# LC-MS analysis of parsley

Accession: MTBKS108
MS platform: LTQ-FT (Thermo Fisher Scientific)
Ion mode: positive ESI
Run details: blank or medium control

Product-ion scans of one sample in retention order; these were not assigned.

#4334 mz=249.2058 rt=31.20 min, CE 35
97.1014 1
100.9985 8
115.0751 27
116.9630 14
121.1100 2
124.8766 1
133.0646 1
135.0876 2
159.1187 1
161.0427 2
173.0232 100
175.0069 8
175.9801 2
189.0632 1
191.1140 4
193.1724 4
203.0814 10
206.1155 1
207.9795 6
221.0883 6
226.1111 2
231.0832 19
239.2199 1

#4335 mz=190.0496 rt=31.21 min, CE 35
112.0728 1
132.0595 2
145.1222 3
146.1734 3
148.9862 100
163.0764 1
164.9780 1
167.1122 2
168.9745 4
170.8497 5
172.0152 45
173.1293 5

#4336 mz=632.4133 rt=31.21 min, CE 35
207.1598 25
258.9427 24
263.3170 17
366.4102 33
475.3802 10
519.2935 22
525.8589 21
530.3937 4
547.9886 6
571.5588 15
585.4248 27
586.0541 20
586.9435 12
588.5861 17
591.1800 5
592.1027 19
593.2578 25
593.9622 9
596.0309 5
597.4330 14
606.6956 6
608.7650 12
611.1524 56
614.2855 100
614.9181 82
617.5858 11

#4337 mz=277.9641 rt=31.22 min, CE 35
151.1636 4
156.1293 1
161.1530 3
178.1984 1
184.7929 1
190.9274 1
193.1567 3
195.1317 4
199.2082 2
201.2007 4
203.0313 1
205.1591 6
207.1377 1
217.1194 4
219.0413 2
220.1000 4
231.2184 3
232.1305 3
233.1316 4
233.9753 3
235.2099 100
236.0836 23
236.9718 62
241.7427 1
249.1883 3
250.0794 10
251.0331 3
260.0164 36

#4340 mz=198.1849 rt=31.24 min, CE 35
66.9803 17
68.9796 51
72.0484 15
78.9790 17
81.0500 55
82.9429 86
86.0524 22
93.1130 45
95.0151 46
97.0872 100
100.1007 26
104.9578 24
105.9078 24
107.0948 57
109.0219 10
111.1158 47
113.9630 36
118.9624 10
119.9150 11
121.0963 50
125.1283 19
128.1478 32
135.0280 11
139.1302 11
157.0489 66
163.1200 17
180.1087 41
181.1494 13

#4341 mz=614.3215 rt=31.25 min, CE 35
284.9612 23
292.7659 26
354.9854 14
385.8566 15
418.7485 18
549.9495 13
552.7783 64
567.6100 38
569.1929 49
570.1194 11
571.7997 23
572.7282 44
577.8787 18
578.5734 20
580.7288 8
595.9352 100

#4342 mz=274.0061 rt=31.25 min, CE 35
95.0484 7
107.0437 6
135.0969 14
145.0492 9
146.8854 20
159.0808 9
161.0894 10
172.1960 14
174.0344 13
175.0343 27
183.8557 5
188.7939 7
199.0846 5
203.1700 14
207.2642 10
212.0048 15
216.0788 6
227.2755 5
227.9677 15
229.0710 12
230.0760 6
232.9789 100
246.2304 11
251.0728 10
256.1631 83
256.8948 18
259.1160 7
265.2133 26

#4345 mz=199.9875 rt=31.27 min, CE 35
157.9785 2
158.8698 100
182.0883 2

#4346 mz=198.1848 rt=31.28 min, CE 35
66.9979 19
69.0224 49
71.0469 12
72.0339 14
79.0811 20
81.0452 45
83.0388 100
86.1011 18
92.9970 45
95.0271 53
97.0468 73
100.1057 27
104.9960 41
106.0059 33
107.0588 41
109.0789 10
111.0365 32
113.9221 30
121.0899 42
125.1491 15
128.1450 17
135.0732 20
139.1651 14
142.0910 12
156.2035 29
157.0068 73
180.0779 34
181.1921 12

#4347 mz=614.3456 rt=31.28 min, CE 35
218.8725 4
298.2786 13
337.0715 14
360.6667 30
405.3602 39
418.1174 7
513.3855 99
515.1771 7
544.2755 9
545.8712 18
567.8655 58
573.9958 62
585.4413 24
586.1343 22
587.4749 10
593.7845 33
595.5263 85
596.2269 11
597.2894 51
599.8563 5
602.2269 100
604.1816 30
605.8747 82

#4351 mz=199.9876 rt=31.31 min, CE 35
158.8713 100

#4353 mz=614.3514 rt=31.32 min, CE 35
242.9667 10
287.2274 7
336.2072 24
363.0848 38
373.3167 25
431.0728 30
442.6652 12
463.1219 11
531.7889 27
534.7040 38
541.2406 52
567.6010 29
570.5726 17
572.4099 27
579.0471 43
581.7404 40
595.9076 100
596.7725 55
